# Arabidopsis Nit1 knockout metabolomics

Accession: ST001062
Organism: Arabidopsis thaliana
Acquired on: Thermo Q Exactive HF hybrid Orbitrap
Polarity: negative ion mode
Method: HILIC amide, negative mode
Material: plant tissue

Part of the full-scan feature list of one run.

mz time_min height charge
256.971 4.24 2.6e5 -
223.046 4.24 2.7e6 1
83.013 4.24 2.6e6 1
144.001 4.24 2.4e6 -
159.029 4.24 1.3e6 1
67.018 4.24 3.0e5 -
131.022 4.24 3.0e5 -
208.985 4.25 1.6e6 -
229.997 4.25 1.5e6 1
391.033 4.25 1.1e6 -
229.000 4.25 9.6e5 1
210.983 4.25 5.2e5 -
63.503 4.25 4.9e5 -
351.057 4.25 4.7e5 -
213.017 4.25 3.8e5 -
83.013 4.27 2.9e6 -
101.023 4.27 1.7e6 1
147.029 4.27 1.7e6 -
228.051 4.27 1.6e6 -
256.020 4.27 1.1e6 1
78.917 4.27 7.2e5 -
325.078 4.27 4.4e5 -
176.027 4.27 4.1e5 -
400.945 4.27 4.1e5 -
254.000 4.27 3.3e5 -
88.987 4.27 3.2e5 -
390.037 4.27 2.7e5 -
837.484 4.27 2.6e5 -
383.047 4.28 2.7e6 1
117.018 4.28 1.7e6 -
80.915 4.28 1.2e6 -
124.987 4.28 9.1e5 -
73.028 4.28 9.0e5 -
259.119 4.28 8.2e5 1
127.003 4.28 6.5e5 -
275.041 4.28 6.1e5 -
287.005 4.28 5.4e5 -
182.969 4.28 4.5e5 -
86.756 4.28 3.5e5 -
166.995 4.28 2.5e5 -
87.007 4.29 8.9e5 -
238.028 4.29 4.6e5 -
68.997 4.29 2.9e5 -
83.013 4.29 2.5e6 -
173.048 4.30 4.2e5 -
146.017 4.30 3.2e5 -
120.995 4.30 2.7e5 -
142.965 4.30 2.6e5 -
80.915 4.31 3.0e6 -
78.918 4.31 2.5e6 -
815.501 4.31 1.0e6 1
248.023 4.31 8.7e5 -
143.034 4.31 7.9e5 -
335.062 4.31 5.0e5 -
206.789 4.31 4.6e5 -
629.070 4.31 3.2e5 -
290.955 4.31 3.1e5 -
143.004 4.31 3.0e5 -
88.987 4.31 3.0e5 -
519.188 4.31 2.7e5 -
67.736 4.31 2.6e5 -
68.236 4.31 2.5e5 -
222.765 4.31 8.3e5 -
224.763 4.31 7.6e5 -
220.767 4.31 3.5e5 -
99.044 4.31 2.5e5 -
99.010 4.32 3.8e5 -
377.101 4.34 2.0e6 1
421.051 4.34 1.1e6 -
423.049 4.34 1.1e6 1
404.120 4.34 8.8e5 1
176.817 4.34 7.9e5 -
104.006 4.34 6.5e5 -
135.044 4.34 4.0e5 -
399.057 4.34 3.7e5 -
288.957 4.34 3.6e5 -
204.791 4.34 2.7e5 -
399.094 4.34 2.5e5 -
547.146 4.34 2.7e6 1
178.815 4.34 1.1e6 -
180.812 4.34 5.2e5 -
119.049 4.34 3.7e5 -
467.074 4.34 2.6e5 -
417.141 4.36 3.8e6 1
295.103 4.36 6.5e5 1
346.123 4.36 2.9e5 -
555.295 4.36 2.5e5 -
91.002 4.37 2.0e6 -
89.023 4.37 1.2e6 -
132.867 4.38 1.4e6 -
345.119 4.39 1.4e6 -
100.003 4.40 1.1e6 -
361.151 4.40 3.3e5 -
165.018 4.40 2.5e5 -
91.002 4.42 1.9e6 -
309.119 4.42 5.0e5 1
132.867 4.42 1.7e6 -
444.137 4.42 5.6e5 1
584.199 4.42 2.7e5 -
89.023 4.43 1.2e6 1
100.932 4.43 7.8e5 -
163.060 4.43 4.0e5 -
135.049 4.43 3.8e5 -
195.050 4.44 3.2e5 -
122.975 4.45 1.3e6 -
521.203 4.45 9.9e5 1
209.066 4.45 7.2e5 1
101.023 4.45 6.4e5 -
89.023 4.46 8.4e5 -
567.209 4.46 3.1e5 -
83.013 4.47 6.2e5 -
309.083 4.48 1.0e6 1
149.045 4.49 3.4e5 -
85.028 4.49 1.2e6 -
160.061 4.49 1.0e6 1
142.050 4.50 8.8e5 1
89.023 4.52 9.1e5 -
100.932 4.52 7.8e5 -
190.928 4.52 3.8e5 -
112.987 4.52 2.2e6 -
91.002 4.52 1.9e6 -
100.003 4.52 7.8e5 -
128.958 4.52 3.8e5 -
132.867 4.53 1.5e6 -
299.077 4.53 1.1e6 1
565.193 4.56 3.5e5 -
197.807 4.57 4.9e5 -
581.189 4.57 2.8e5 -
147.065 4.58 1.4e6 -
323.098 4.58 1.1e6 1
146.965 4.58 8.9e5 -
100.003 4.58 8.5e5 -
133.050 4.58 7.3e5 -
162.939 4.58 4.7e5 -
195.810 4.58 4.4e5 -
357.120 4.58 4.2e5 1
146.938 4.58 3.9e5 -
199.804 4.58 2.6e5 -
263.016 4.58 2.6e5 -
211.028 4.58 2.5e5 -
187.860 4.59 9.2e5 -
189.857 4.59 6.3e5 -
214.880 4.59 6.3e5 -
311.135 4.60 2.3e6 1
313.057 4.60 3.5e5 1
519.188 4.60 2.7e5 1
167.055 4.61 2.0e6 1
134.864 4.61 1.3e6 -
100.003 4.61 9.6e5 1
325.114 4.61 6.5e5 1
322.094 4.61 5.0e5 -
338.089 4.61 2.7e5 -
239.077 4.63 3.4e6 -
91.002 4.63 1.8e6 -
61.996 4.63 2.8e5 -
83.013 4.64 2.6e6 -
240.080 4.65 4.2e5 -
101.023 4.66 2.3e6 1
132.867 4.66 1.9e6 -
100.932 4.66 9.8e5 -
182.969 4.66 7.1e5 -
136.862 4.66 5.5e5 -
291.072 4.66 5.3e5 -
373.022 4.66 5.0e5 -
68.997 4.66 4.2e5 -
185.008 4.66 3.3e5 -
154.998 4.66 3.2e5 -
290.945 4.66 3.1e5 -
83.013 4.66 3.7e6 1
147.029 4.66 2.7e6 1
115.002 4.66 1.5e6 -
73.028 4.66 1.3e6 -
87.007 4.66 1.3e6 -
275.041 4.66 1.2e6 1
287.005 4.66 1.1e6 1
63.503 4.66 7.7e5 -
400.945 4.66 7.0e5 -
127.003 4.66 6.4e5 -
88.987 4.66 6.3e5 -
163.006 4.66 6.0e5 -
86.756 4.66 6.0e5 -
245.007 4.66 5.2e5 -
174.016 4.66 5.1e5 -
63.505 4.66 4.2e5 -
130.997 4.66 4.1e5 -
166.995 4.66 3.9e5 -
170.993 4.66 3.9e5 -
256.971 4.66 3.7e5 -
86.758 4.66 3.4e5 -
263.056 4.66 3.4e5 -
133.013 4.66 3.3e5 -
321.064 4.66 3.2e5 -
315.003 4.66 2.9e5 -
165.040 4.66 2.7e5 -
303.036 4.66 2.7e5 -
215.019 4.66 2.6e5 -
91.259 4.66 2.5e5 -
122.975 4.67 2.5e6 -
385.151 4.67 1.6e6 1
391.033 4.67 1.6e6 1
124.987 4.67 1.5e6 -
155.034 4.67 6.9e5 -
304.068 4.67 6.7e5 -
390.036 4.67 5.0e5 -
418.136 4.67 4.7e5 -
135.029 4.67 2.8e5 -
546.135 4.67 2.7e5 -
189.003 4.67 2.7e5 -
322.078 4.68 6.5e5 -
256.046 4.68 4.5e5 -
248.023 4.68 3.8e5 -
359.099 4.68 3.0e5 -
240.997 4.68 2.8e5 -
60.992 4.68 2.8e5 -
67.018 4.68 4.2e5 -
86.032 4.68 3.7e5 -
130.050 4.69 1.1e6 -
116.927 4.69 6.8e5 -
115.069 4.71 1.4e6 -
163.024 4.71 5.1e5 -
122.024 4.71 4.0e5 -
284.078 4.71 3.2e5 -
259.119 4.71 3.0e5 -
254.003 4.71 2.9e5 -
83.013 4.71 2.3e6 -
281.088 4.71 1.3e6 -
330.083 4.71 9.8e5 -
414.105 4.71 6.4e5 -
521.204 4.71 6.1e5 1
430.122 4.71 4.7e5 -
396.094 4.71 2.9e5 -
399.093 4.71 2.7e5 -
88.039 4.72 2.4e5 -
115.069 4.73 1.8e6 -
347.099 4.73 3.4e5 -
305.088 4.74 3.5e5 -
71.013 4.75 3.3e6 -
91.002 4.75 1.9e6 -
243.062 4.76 1.9e6 1
222.077 4.76 1.1e6 1
289.068 4.76 8.5e5 -
119.027 4.76 7.9e5 -
194.996 4.76 7.3e5 -
317.882 4.76 6.2e5 -
74.990 4.76 4.8e5 -
119.030 4.76 4.2e5 -
195.033 4.76 3.7e5 -
560.071 4.76 3.6e5 -
480.102 4.76 3.4e5 1
345.119 4.76 2.6e5 -
96.959 4.77 1.4e6 -
73.028 4.77 4.8e5 -
312.095 4.77 3.5e5 -
565.193 4.77 2.4e5 1
103.002 4.79 2.5e6 -
351.862 4.79 1.1e6 1
315.885 4.79 1.0e6 1
556.066 4.79 9.9e5 1
197.807 4.79 9.1e5 -
195.810 4.79 9.1e5 -
162.838 4.79 6.7e5 -
199.804 4.79 5.2e5 -
545.131 4.79 4.4e5 -
355.855 4.79 3.7e5 -
379.125 4.79 2.6e5 -
187.860 4.80 1.2e6 -
189.857 4.80 7.1e5 -
160.841 4.80 6.6e5 -
179.055 4.80 3.8e5 -
216.877 4.80 3.2e5 -
241.899 4.80 2.8e5 -
149.045 4.80 2.8e5 -
214.880 4.80 1.0e6 -
122.975 4.82 1.2e6 -
101.023 4.82 1.0e6 1
83.013 4.82 9.9e5 -
139.006 4.82 2.5e5 -
121.028 4.83 8.0e5 -
254.028 4.83 2.6e5 -
331.104 4.83 2.5e5 -
212.075 4.84 3.7e6 1
91.002 4.85 1.9e6 -
444.137 4.85 9.1e5 1
136.862 4.85 4.3e5 -
385.151 4.86 2.7e6 1
132.867 4.86 1.4e6 -
83.013 4.86 1.1e6 -
144.001 4.86 1.1e6 -
101.023 4.86 9.2e5 -
134.864 4.86 8.7e5 -
128.958 4.86 3.7e5 -
272.026 4.86 2.7e5 -
130.022 4.87 6.4e5 -
335.135 4.87 4.7e5 1
614.174 4.87 3.9e5 1
146.965 4.87 2.5e5 -
103.002 4.87 3.5e6 -
71.013 4.87 2.5e6 -
311.135 4.87 1.7e6 1
115.003 4.87 1.4e6 -
429.068 4.87 1.3e6 1
105.018 4.87 6.6e5 -
381.083 4.87 3.3e5 -
228.084 4.87 2.9e5 -
146.938 4.87 2.8e5 -
551.178 4.88 2.6e6 -
389.125 4.88 3.4e5 1
369.068 4.88 2.8e5 -
113.990 4.88 2.5e5 -
351.057 4.89 3.5e5 1
203.159 4.90 2.9e5 -
208.985 4.90 1.4e6 1
115.003 4.90 1.4e6 -
144.001 4.90 1.1e6 -
339.094 4.90 9.7e5 1
83.013 4.90 9.2e5 -
352.104 4.90 7.4e5 1
552.181 4.90 7.3e5 1
133.050 4.90 6.6e5 -
179.038 4.90 3.2e5 -
276.036 4.90 2.9e5 -
190.928 4.90 2.7e5 -
173.045 4.90 2.6e5 -
161.081 4.90 2.5e5 -
85.028 4.91 2.0e6 -
335.986 4.91 2.0e6 1
325.078 4.91 4.3e5 1
91.002 4.92 2.0e6 -
577.157 4.94 3.9e6 1
239.077 4.94 3.9e6 1
469.081 4.94 3.6e5 1
139.050 4.94 3.5e5 -
165.076 4.96 4.0e5 -
579.163 4.96 2.6e5 -
189.003 4.97 3.5e6 1
117.018 4.97 2.8e6 1
89.023 4.97 2.5e6 -
416.106 4.97 1.3e6 1
161.008 4.97 1.0e6 1
640.153 4.97 5.6e5 1
381.031 4.97 4.7e5 1
379.016 4.97 3.6e5 -
623.163 4.97 3.2e5 -
740.134 4.97 2.6e5 1
83.013 4.97 6.5e5 -
291.072 4.97 3.9e5 -
430.121 4.97 3.7e5 -
372.007 4.97 3.5e5 -
324.945 4.97 3.4e5 -
341.996 4.97 3.3e5 -
162.967 4.97 2.6e5 -
89.023 4.99 1.3e6 -
103.003 5.00 1.0e6 -
224.023 5.00 9.4e5 1
96.959 5.00 7.5e5 -
112.987 5.01 2.5e6 -
197.807 5.01 1.3e6 -
195.810 5.01 1.3e6 -
556.066 5.01 9.3e5 1
119.027 5.01 8.1e5 -
199.804 5.01 7.6e5 -
351.861 5.01 7.2e5 -
315.885 5.01 6.4e5 -
353.858 5.01 6.0e5 1
625.215 5.01 5.0e5 1
122.975 5.01 4.3e5 -
317.882 5.01 4.3e5 -
119.030 5.01 4.3e5 -
480.102 5.01 4.0e5 -
234.099 5.03 2.6e5 -
181.014 5.04 3.7e6 1
112.987 5.04 2.9e6 -
215.092 5.04 2.8e5 -
551.178 5.05 2.5e6 1
614.174 5.05 5.0e5 1
121.028 5.06 1.0e6 -
229.997 5.06 4.2e5 1
242.015 5.06 4.0e5 -
224.005 5.06 3.7e5 -
111.008 5.07 3.7e6 -
272.026 5.07 2.4e5 -
146.965 5.08 2.9e5 -
581.189 5.08 2.9e5 1
103.002 5.08 2.3e6 1
75.007 5.08 1.4e6 -
277.020 5.08 1.4e6 1
399.170 5.08 1.1e6 1
278.067 5.08 2.8e5 -
132.867 5.09 1.4e6 -
381.115 5.09 5.9e5 1
422.131 5.09 2.9e5 -
640.153 5.10 1.6e6 1
156.066 5.10 1.1e6 1
134.864 5.10 9.0e5 -
318.120 5.10 9.0e5 1
101.023 5.10 6.0e5 -
136.862 5.10 3.8e5 -
623.163 5.10 3.2e5 1
613.134 5.10 2.9e5 1
354.096 5.10 2.8e5 -
